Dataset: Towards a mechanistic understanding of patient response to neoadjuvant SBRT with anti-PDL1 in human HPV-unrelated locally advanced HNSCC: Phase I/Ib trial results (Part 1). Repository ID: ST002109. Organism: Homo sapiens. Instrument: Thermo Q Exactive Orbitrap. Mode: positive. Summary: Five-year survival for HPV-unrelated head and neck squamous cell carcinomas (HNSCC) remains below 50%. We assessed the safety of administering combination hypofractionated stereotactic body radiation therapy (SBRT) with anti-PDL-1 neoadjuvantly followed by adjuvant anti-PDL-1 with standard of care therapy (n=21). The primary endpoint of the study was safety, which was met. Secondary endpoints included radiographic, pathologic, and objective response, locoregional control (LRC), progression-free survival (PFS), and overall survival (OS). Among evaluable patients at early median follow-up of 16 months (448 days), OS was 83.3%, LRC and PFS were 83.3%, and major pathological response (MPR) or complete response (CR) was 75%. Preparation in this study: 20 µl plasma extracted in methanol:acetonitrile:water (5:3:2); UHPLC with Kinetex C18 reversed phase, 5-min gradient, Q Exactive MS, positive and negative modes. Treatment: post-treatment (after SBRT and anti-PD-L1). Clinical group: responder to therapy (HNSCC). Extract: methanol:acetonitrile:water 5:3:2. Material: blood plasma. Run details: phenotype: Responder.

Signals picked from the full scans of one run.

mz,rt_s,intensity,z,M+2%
285.206,132,8.3e3,-,-
89.060,132,5.1e3,-,-
111.117,132,7.5e3,-,-
279.207,133,2.0e4,-,-
424.342,133,2.7e5,1,-
357.279,133,5.5e4,-,-
281.165,133,5.2e4,1,-
616.176,133,1.9e4,1,-
298.347,133,1.8e4,-,-
195.102,133,1.7e4,-,-
82.638,133,1.3e4,-,-
296.295,133,1.1e4,-,-
209.154,133,1.1e4,-,-
787.664,133,1.0e4,-,-
186.185,133,6.2e3,-,-
119.090,133,5.0e3,-,-
87.056,134,5.3e4,-,-
367.991,134,7.1e3,-,-
144.138,134,4.9e3,-,-
181.026,134,7.2e3,-,-
299.062,134,6.6e3,-,-
391.284,135,6.5e3,-,-
135.003,135,6.2e3,-,-
86.085,135,5.5e3,-,-
450.358,135,9.3e3,-,-
127.062,135,6.0e3,-,-
302.269,136,2.3e4,-,-
98.985,136,1.0e4,-,-
129.139,137,5.9e3,-,-
267.172,137,5.0e4,-,-
211.109,137,1.0e4,-,-
595.135,137,8.0e3,-,-
194.140,137,7.8e3,-,-
156.102,137,7.3e3,-,-
154.050,137,6.7e3,-,-
820.524,137,6.0e3,-,-
85.053,137,5.4e3,-,-
235.169,138,1.7e4,-,-
431.315,138,1.1e4,-,-
140.011,138,1.0e4,-,-
783.068,138,8.0e3,-,-
746.567,138,7.5e3,-,-
356.070,138,6.4e3,-,-
332.331,138,5.1e4,1,-
253.227,138,2.2e4,-,-
831.569,138,9.1e3,-,-
794.565,138,7.9e3,-,-
119.082,138,7.8e3,-,-
746.604,138,5.8e3,-,-
192.124,138,5.7e3,-,-
119.053,139,8.1e3,-,-
281.051,139,7.9e3,-,-
172.170,139,6.9e3,-,-
219.107,139,5.8e3,-,-
400.342,139,1.2e5,1,-
125.071,139,9.9e4,-,-
232.985,139,1.1e4,-,-
340.357,140,4.0e4,1,-
366.373,140,3.9e4,-,-
399.250,140,2.8e4,-,-
219.174,140,2.3e4,-,-
200.201,140,1.3e4,-,-
137.065,140,8.1e3,-,-
391.284,140,8.1e3,-,-
118.065,140,9.0e3,-,-
99.045,140,7.2e3,-,-
120.081,140,6.9e3,-,-
216.088,141,7.2e3,-,-
230.103,141,5.4e3,-,-
149.023,141,9.0e4,-,-
279.159,141,7.5e4,1,-
301.141,141,2.0e4,-,-
205.086,141,1.8e4,-,-
272.258,141,1.4e4,-,-
171.138,141,7.7e3,-,-
426.357,141,1.3e5,1,-
112.064,141,5.5e4,-,-
190.050,141,1.1e4,-,-
241.074,141,7.6e3,-,-
109.059,141,6.8e3,-,-
85.053,142,8.2e3,-,-
141.015,142,7.3e3,-,-
326.378,142,2.2e4,-,-
115.070,142,8.0e3,-,-
121.051,142,7.5e3,-,-
127.074,142,6.3e3,-,-
83.040,143,2.1e4,-,-
174.128,143,7.0e3,-,-
284.331,144,2.2e4,-,-
135.003,144,1.0e4,-,-
832.580,144,8.6e3,-,-
139.157,144,8.3e3,-,-
795.573,144,7.9e3,-,-
542.321,144,6.7e3,-,-
109.076,144,6.8e4,-,-
122.084,144,1.6e4,-,-
154.050,144,1.0e4,-,-
390.112,144,8.0e3,-,-
114.079,144,6.6e3,-,-
156.065,145,9.8e3,-,-
